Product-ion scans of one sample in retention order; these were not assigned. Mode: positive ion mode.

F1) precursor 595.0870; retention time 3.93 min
m/e|int
119.052|5
147.048|63
148.050|8
217.124|3
221.081|3
231.079|3
285.043|4
287.055|54
288.053|7
291.081|3
335.150|6
336.158|3
339.177|3
340.178|3
341.182|3
364.079|6
364.150|3
471.040|4
510.053|4
525.078|9
526.087|5
537.047|5
538.057|3
553.076|18
554.079|5
567.092|16
568.095|7
595.087|100

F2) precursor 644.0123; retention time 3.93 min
m/e|int
114.132|26
131.084|12
142.090|12
166.057|12
203.074|14
203.142|13
221.086|40
245.111|19
278.104|16
281.145|12
289.144|15
289.196|15
292.104|15
293.081|14
305.136|19
311.122|21
318.215|22
335.145|100
336.155|24
363.146|16
364.148|19
402.277|20
403.259|33
410.174|15
436.178|14
548.378|12
602.025|20
623.197|12

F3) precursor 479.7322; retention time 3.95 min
m/e|int
110.077|31
114.098|5
120.085|8
156.081|5
157.078|7
159.115|100
160.119|7
166.062|7
187.110|8
188.072|16
205.098|6
220.113|5
221.080|8
237.138|7
259.129|5
261.100|5
269.107|11
303.122|5
304.143|27
305.146|5
327.113|7
332.137|33
333.144|8
342.153|6
344.142|8
384.205|7
431.212|8
432.213|5

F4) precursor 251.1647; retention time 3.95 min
m/e|int
105.076|44
107.091|14
109.069|9
117.075|16
119.092|39
122.111|11
128.068|14
129.073|17
131.090|100
133.104|29
135.048|19
135.120|15
143.088|9
145.104|45
149.066|12
149.096|14
157.101|10
159.082|33
159.116|12
163.078|9
173.095|11
173.128|9
177.093|61
187.148|39
191.108|19
205.157|12
215.142|10
251.168|11

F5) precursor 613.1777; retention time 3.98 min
m/e|int
120.049|24
130.055|17
136.044|100
138.058|8
159.118|10
164.037|37
182.046|26
185.073|21
186.056|33
186.105|9
187.060|9
203.080|10
204.065|30
210.041|19
217.123|7
221.081|9
231.076|7
234.114|6
249.085|17
250.088|12
271.127|7
279.063|17
283.071|16
284.077|7
303.116|11
329.080|10
335.145|23
364.152|12

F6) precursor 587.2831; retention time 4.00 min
m/e|int
114.132|5
213.124|13
234.114|9
303.120|100
304.123|26
305.135|68
306.139|11

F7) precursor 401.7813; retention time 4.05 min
m/e|int
114.132|100
120.086|4
175.123|5
185.103|6
203.070|4
211.145|4
221.078|4
233.165|22
261.160|8
288.202|17
298.182|6
337.269|6
374.244|18
375.245|6
399.273|4

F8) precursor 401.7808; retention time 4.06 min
m/e|int
114.132|100
115.136|7
120.085|8
175.119|8
233.165|26
261.160|9
271.169|4
288.204|14
298.184|9
374.242|17
375.241|4

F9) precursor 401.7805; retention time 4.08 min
m/e|int
109.073|6
114.132|100
115.079|8
115.136|13
119.088|6
120.084|14
159.117|7
161.096|6
171.117|9
173.098|6
175.119|19
187.148|10
191.109|12
197.132|10
209.130|8
227.141|10
229.159|7
233.165|27
235.147|7
247.144|6
250.169|10
261.157|14
267.175|15
269.196|7
285.184|11
288.200|11
349.257|6
374.243|38

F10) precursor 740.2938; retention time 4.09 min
m/e|int
112.047|7
130.053|26
157.100|5
199.112|9
201.133|8
203.071|34
203.108|8
217.125|24
221.082|100
221.118|9
222.084|9
227.102|6
235.042|6
235.133|6
245.118|63
246.117|12
249.096|6
263.130|50
264.133|13
277.087|8
281.137|20
295.098|19
313.113|30
314.111|7
392.168|13
410.174|23
460.164|8
622.015|8

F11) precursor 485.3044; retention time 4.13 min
m/e|int
114.132|100
115.135|8
175.121|9
185.103|5
203.071|8
217.124|5
221.082|32
222.084|6
233.165|11
245.118|9
261.160|7
263.128|4
288.202|6
374.242|21
375.245|4
402.272|4
455.247|8

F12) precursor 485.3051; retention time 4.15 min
m/e|int
114.132|100
115.135|9
175.121|8
185.106|6
203.072|6
217.123|5
221.082|29
233.164|8
245.117|10
261.162|6
263.127|6
288.204|5
289.192|5
374.242|19
455.247|6

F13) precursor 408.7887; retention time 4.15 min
m/e|int
100.118|37
114.132|100
115.135|12
120.085|16
175.121|6
233.165|24
253.167|5
261.159|10
288.205|15
298.190|8
302.219|5
388.259|22
389.259|6

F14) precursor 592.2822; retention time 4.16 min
m/e|int
100.118|24
105.039|9
114.132|100
147.045|15
161.096|9
167.030|10
185.103|12
187.121|9
195.084|8
204.087|9
221.082|28
265.148|11
275.106|9
279.066|10
309.169|8
311.145|8
323.148|10
339.147|8
388.254|22
389.262|13
402.264|10
405.190|8
517.552|8
562.327|8
562.368|25
563.377|10
565.261|7
589.298|9

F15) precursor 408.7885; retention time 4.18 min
m/e|int
100.118|29
114.132|100
115.134|8
120.085|9
175.122|5
233.166|19
253.166|5
261.160|11
288.203|12
302.220|5
388.257|16
389.264|6

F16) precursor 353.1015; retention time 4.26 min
m/e|int
114.133|6
120.085|4
195.083|4
223.076|54
224.081|6
251.071|23
279.064|100
280.066|15
353.098|5

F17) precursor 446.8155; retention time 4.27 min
m/e|int
104.111|7
159.117|7
169.136|4
171.151|34
172.159|4
183.117|6
183.151|49
184.153|6
197.129|11
199.145|41
200.147|6
201.161|85
202.164|8
211.145|100
212.149|15
213.161|5
215.176|7
284.196|12
296.200|5
310.214|12
324.227|77
325.231|16
381.246|4
395.262|5
409.280|21
410.283|7

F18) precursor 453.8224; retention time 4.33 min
m/e|int
104.112|5
169.136|5
183.150|46
184.155|5
185.166|36
186.170|4
197.129|13
201.161|100
202.164|8
211.145|86
212.148|10
213.161|41
215.177|11
298.211|12
310.212|12
324.227|76
325.230|14
395.265|7
409.280|26
410.284|6

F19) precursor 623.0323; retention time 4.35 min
m/e|int
125.996|4
287.947|4
289.942|6
291.939|4
329.960|4
331.953|11
351.960|7
353.956|4
373.962|4
393.970|20
395.965|4
413.976|14
415.973|12
455.987|17
457.983|6
475.993|21
477.989|36
478.990|4
540.005|91
541.008|10
558.016|32
559.019|4
623.031|100

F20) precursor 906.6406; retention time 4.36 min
m/e|int
183.152|8
211.146|17
213.160|11
298.212|23
299.212|5
310.210|7
324.228|85
325.227|13
381.286|8
395.265|19
409.280|100
410.282|24
411.285|5
494.332|5
508.346|17
509.354|5
522.362|15
536.381|12
593.437|6
607.415|10
621.434|56
622.436|17
623.439|6
692.468|10
693.475|5
706.485|64
707.490|27
708.484|7

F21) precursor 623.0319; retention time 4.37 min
m/e|int
289.943|5
331.952|9
351.959|8
353.954|5
393.970|18
395.966|5
413.976|11
415.971|12
455.986|16
457.983|5
475.992|20
477.989|35
478.987|5
540.006|98
541.009|10
558.017|28
559.016|4
623.031|100

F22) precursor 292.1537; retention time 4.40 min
m/e|int
119.053|11
123.047|11
136.079|100
137.083|8
147.047|10
165.058|13
182.084|6
204.137|10
233.117|8

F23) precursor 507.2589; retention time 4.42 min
m/e|int
130.054|10
157.079|16
159.093|7
175.075|19
185.058|16
188.072|12
203.067|33
256.126|6
269.110|7
270.160|100
271.163|17
284.128|11
298.155|50
299.157|10
302.148|35
303.152|7
344.137|5
411.239|26
415.235|5
441.194|11
470.290|4
486.217|4
505.317|7

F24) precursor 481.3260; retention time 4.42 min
m/e|int
104.113|7
114.132|8
141.104|10
169.099|55
170.102|5
183.151|20
201.161|100
202.164|11
211.145|19
215.177|8
240.170|5
267.182|6
268.165|70
269.167|9
279.063|5
324.229|19
325.228|7
353.216|31
354.222|6
409.281|6
410.155|8
450.268|6

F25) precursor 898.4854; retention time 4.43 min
m/e|int
211.147|5
270.160|36
271.163|7
298.154|55
299.155|9
302.149|86
303.153|14
411.236|100
412.242|23
415.235|20
416.233|6
441.192|14
442.191|5
486.213|19
487.217|6
599.298|8
601.260|8
672.316|6
712.380|92
713.382|41
714.389|7
757.409|7
785.395|14
786.404|7
839.449|7
870.496|13
871.493|6
898.481|35

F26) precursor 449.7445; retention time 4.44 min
m/e|int
114.096|8
130.069|6
157.078|19
159.115|72
170.065|5
187.110|6
188.072|20
205.098|10
211.146|6
269.107|9
270.161|100
271.163|21
298.156|47
299.157|11
302.151|25
307.205|5
327.112|6
344.138|9
369.222|5
411.238|25
412.239|6
441.189|15
442.196|5

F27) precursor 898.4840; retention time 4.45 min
m/e|int
157.078|6
270.159|43
298.155|63
299.157|8
302.149|81
303.153|11
337.151|8
411.238|93
412.243|21
415.233|19
416.234|5
441.191|16
442.189|5
486.216|23
487.214|8
599.295|6
601.264|28
602.264|10
672.310|5
712.383|100
713.385|47
714.386|13
757.410|8
785.395|12
786.411|6
870.489|14
871.497|8
898.487|33

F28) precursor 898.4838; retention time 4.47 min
m/e|int
157.079|5
205.098|4
270.160|38
271.166|8
298.155|53
299.157|13
302.150|71
303.153|12
411.238|82
412.241|19
415.232|17
416.236|7
441.191|19
442.192|5
486.216|18
487.219|7
599.296|6
601.262|9
712.384|100
713.386|49
714.389|10
757.399|8
785.403|10
786.403|5
870.493|13
871.495|7
898.489|39

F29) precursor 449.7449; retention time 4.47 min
m/e|int
114.096|6
130.069|6
157.078|23
159.115|64
187.108|7
188.073|15
189.076|5
205.100|11
211.146|4
269.109|10
270.161|100
271.163|14
298.155|46
299.160|12
302.149|24
303.151|6
344.140|7
411.237|29
412.241|5
441.192|15

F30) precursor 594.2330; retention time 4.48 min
m/e|int
157.105|5
171.118|5
175.077|11
177.091|5
189.129|5
199.113|12
203.071|38
203.108|6
204.075|5
217.123|23
221.082|100
221.116|4
222.085|11
227.106|6
235.133|9
245.118|36
246.119|6
263.129|24
264.132|5
268.097|95
269.101|17
281.139|7
314.101|4

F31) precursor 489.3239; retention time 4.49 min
m/e|int
104.112|16
145.105|12
161.129|10
167.082|24
173.095|11
173.137|13
183.149|23
185.093|36
185.130|23
186.095|13
191.141|10
197.135|14
201.159|100
211.147|31
212.151|13
215.177|12
219.144|10
266.152|23
284.161|57
324.228|28
369.213|29
370.216|14
409.277|12
433.269|14
451.280|21
453.296|13
469.305|11
487.304|52

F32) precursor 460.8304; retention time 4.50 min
m/e|int
118.128|13
183.151|53
184.153|4
185.167|38
186.170|5
201.162|5
211.145|97
212.148|15
213.161|35
214.164|5
215.176|100
216.180|11
298.212|12
323.244|4
324.228|82
325.230|18
337.152|15
409.280|23
410.282|5

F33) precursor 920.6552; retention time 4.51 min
m/e|int
183.151|12
185.171|4
211.145|19
212.143|5
213.162|16
280.201|4
298.211|31
299.211|6
324.226|67
325.230|20
381.286|7
395.263|15
409.280|100
410.286|34
411.285|7
437.307|5
496.344|6
508.354|25
522.369|10
536.384|12
537.384|5
593.400|7
621.431|58
622.441|17
623.442|5
706.484|77
707.491|30
708.490|11

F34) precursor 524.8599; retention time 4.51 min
m/e|int
118.128|12
183.151|8
196.151|6
197.128|6
201.161|7
211.146|16
212.056|7
212.135|4
214.156|40
215.176|100
216.176|18
224.139|5
225.132|5
242.151|30
243.153|5
313.225|4
323.208|12
324.199|9
324.228|20
325.196|9
325.226|7
341.218|31
355.234|6
408.259|11
409.284|7
426.270|19

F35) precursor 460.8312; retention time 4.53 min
m/e|int
118.127|14
128.112|5
139.116|6
159.115|8
183.151|67
185.165|35
201.163|6
211.146|100
212.148|14
213.161|39
214.163|6
215.176|94
216.181|10
279.066|21
298.212|11
318.120|5
324.229|79
325.231|18
328.094|8
337.150|39
338.151|7
346.111|6
370.108|50
371.104|12
388.113|48
389.120|6
409.277|24
423.292|5

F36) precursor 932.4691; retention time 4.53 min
m/e|int
157.077|6
302.150|93
303.154|16
304.144|26
305.151|9
332.140|75
333.142|13
344.143|6
373.189|4
415.234|18
441.191|16
442.197|5
445.223|86
446.226|21
447.224|6
486.213|12
630.346|5
633.284|7
746.368|100
747.370|52
748.371|9
791.381|6
819.380|10
873.436|4
904.476|10
905.481|10
932.464|27

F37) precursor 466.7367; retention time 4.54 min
m/e|int
114.131|14
119.089|15
120.085|23
130.069|18
145.103|13
157.080|29
159.115|75
173.133|10
187.109|9
187.151|12
188.071|26
189.165|9
199.151|11
201.165|18
203.144|11
213.164|17
219.177|11
269.102|10
302.150|28
304.144|100
305.149|21
332.138|65
333.140|13
405.316|25
441.190|16
445.221|24
446.223|10
451.315|9

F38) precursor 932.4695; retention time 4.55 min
m/e|int
205.100|6
302.149|81
303.152|14
304.145|26
305.148|5
332.139|68
333.140|15
415.232|18
416.237|5
429.195|6
441.192|12
442.193|4
445.223|98
446.227|33
447.230|6
486.214|8
542.274|4
633.282|8
746.368|100
747.373|45
748.376|17
791.390|6
819.387|7
873.424|4
904.474|15
905.495|8
932.472|33

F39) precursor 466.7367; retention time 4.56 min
m/e|int
121.106|18
133.104|21
145.104|28
157.077|24
159.116|100
173.134|29
185.135|19
187.150|52
188.070|25
199.149|35
201.166|48
203.144|27
211.149|18
213.166|31
215.179|17
217.158|28
219.175|40
233.157|19
249.151|18
302.149|40
304.144|93
305.145|23
332.139|77
333.144|19
405.314|65
407.334|25
433.310|21
445.223|34

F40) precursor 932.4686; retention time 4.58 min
m/e|int
205.096|4
211.144|4
302.150|73
303.153|21
304.144|26
305.145|6
332.138|66
333.142|14
415.235|15
416.233|4
441.191|14
445.222|98
446.229|29
486.215|9
487.217|5
542.275|5
633.283|9
746.369|100
747.373|54
748.369|13
791.389|5
819.384|8
873.442|6
904.476|19
905.487|10
932.472|31

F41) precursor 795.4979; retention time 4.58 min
m/e|int
101.075|6
142.089|8
229.156|8
270.145|100
271.149|14
341.220|5
369.215|4
383.227|74
384.228|19
426.272|5
482.296|50
483.298|14
567.350|18
568.355|5

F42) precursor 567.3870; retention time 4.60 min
m/e|int
118.130|5
183.152|8
201.162|6
211.144|19
214.120|66
215.121|8
215.177|100
216.178|13
221.080|5
270.143|4
324.227|34
327.202|53
328.203|7
398.273|5
409.279|16
410.287|5
426.269|39
427.274|9
511.321|31
512.322|9
527.334|13

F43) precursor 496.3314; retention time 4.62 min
m/e|int
118.127|12
157.098|8
167.083|14
183.152|16
185.094|25
197.166|4
201.159|4
211.145|34
215.176|100
216.181|17
266.152|30
267.152|5
283.177|7
284.161|56
285.168|8
324.226|23
325.234|5
341.217|4
369.211|33
370.213|7
409.276|9
466.265|6

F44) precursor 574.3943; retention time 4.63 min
m/e|int
114.131|5
118.126|6
201.163|6
211.107|6
211.145|14
215.177|100
216.179|11
228.135|51
229.137|8
324.228|19
325.235|5
341.218|36
342.225|6
409.281|12
412.286|5
426.270|6
440.284|31
441.290|9
525.339|16
526.341|5

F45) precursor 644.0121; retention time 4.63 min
m/e|int
109.070|8
135.120|10
149.066|11
173.139|9
181.088|9
186.067|8
191.143|16
201.127|10
203.068|27
219.140|27
220.145|9
237.084|8
238.149|9
239.066|9
257.116|10
263.130|12
276.108|8
281.074|9
285.082|8
295.091|8
313.100|8
323.148|9
387.105|100
388.105|20
448.229|9
542.565|8
602.024|10
644.014|20

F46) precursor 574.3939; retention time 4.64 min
m/e|int
118.122|5
128.108|5
128.150|6
183.146|9
197.164|6
201.129|5
201.160|11
203.073|5
211.116|5
211.141|19
215.176|100
216.178|21
228.133|69
229.138|10
245.115|7
303.203|7
324.222|29
341.218|46
342.226|12
409.278|10
410.277|5
412.291|5
440.283|42
441.300|12
442.288|5
454.295|5
525.336|24
526.340|10

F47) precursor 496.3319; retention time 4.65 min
m/e|int
118.127|31
137.099|14
167.075|11
169.099|14
175.143|11
183.154|18
185.092|28
186.093|11
197.162|16
203.070|10
210.142|10
211.143|49
212.149|12
215.176|100
221.085|11
245.114|13
245.160|10
257.117|10
266.153|49
284.162|89
285.161|10
311.123|10
324.226|29
325.238|11
369.211|30
437.257|12
442.153|10
477.286|11

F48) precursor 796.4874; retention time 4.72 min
m/e|int
101.074|5
142.091|18
203.072|6
213.163|11
214.157|5
221.081|6
229.156|20
230.156|5
242.148|6
243.133|5
257.115|5
270.144|86
271.132|62
272.132|12
281.137|5
355.233|8
356.217|13
369.212|11
383.228|100
384.214|77
385.213|14
482.296|49
483.284|45
484.294|11
513.299|4
567.354|16
568.345|13
569.342|4

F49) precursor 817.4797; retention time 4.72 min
m/e|int
145.102|4
189.166|3
198.097|4
217.134|4
221.079|8
242.145|4
245.088|7
245.118|8
247.109|3
255.165|4
263.127|4
270.146|4
371.104|4
397.261|3
483.285|4
503.291|5
504.292|4
548.345|5
562.327|6
601.226|3
601.260|5
607.347|5
622.040|5
685.740|4
686.388|4
704.389|10
705.389|13
817.482|100

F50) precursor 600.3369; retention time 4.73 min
m/e|int
114.132|2
185.096|2
203.071|2
215.176|2
221.086|2
235.142|1
258.052|13
259.057|3
266.143|1
300.063|20
301.067|3
302.074|5
303.119|1
310.168|1
317.056|2
321.132|6
322.129|3
499.095|1
514.095|1
515.098|6
516.094|3
539.257|1
557.106|15
557.263|2
558.108|3
559.127|3
572.333|3
600.334|100

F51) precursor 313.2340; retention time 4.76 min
m/e|int
107.089|5
145.067|5
145.106|4
147.068|6
147.116|5
148.079|27
159.084|5
161.053|5
176.074|11
189.103|5
217.100|100
218.102|9
227.146|4
245.099|6
313.236|67

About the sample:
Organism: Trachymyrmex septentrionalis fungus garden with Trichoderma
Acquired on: impact
Run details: treatment: Trichoderma sp. JKS1884; material: fungus garden; extract: dichloromethane-methanol 2:1
Project: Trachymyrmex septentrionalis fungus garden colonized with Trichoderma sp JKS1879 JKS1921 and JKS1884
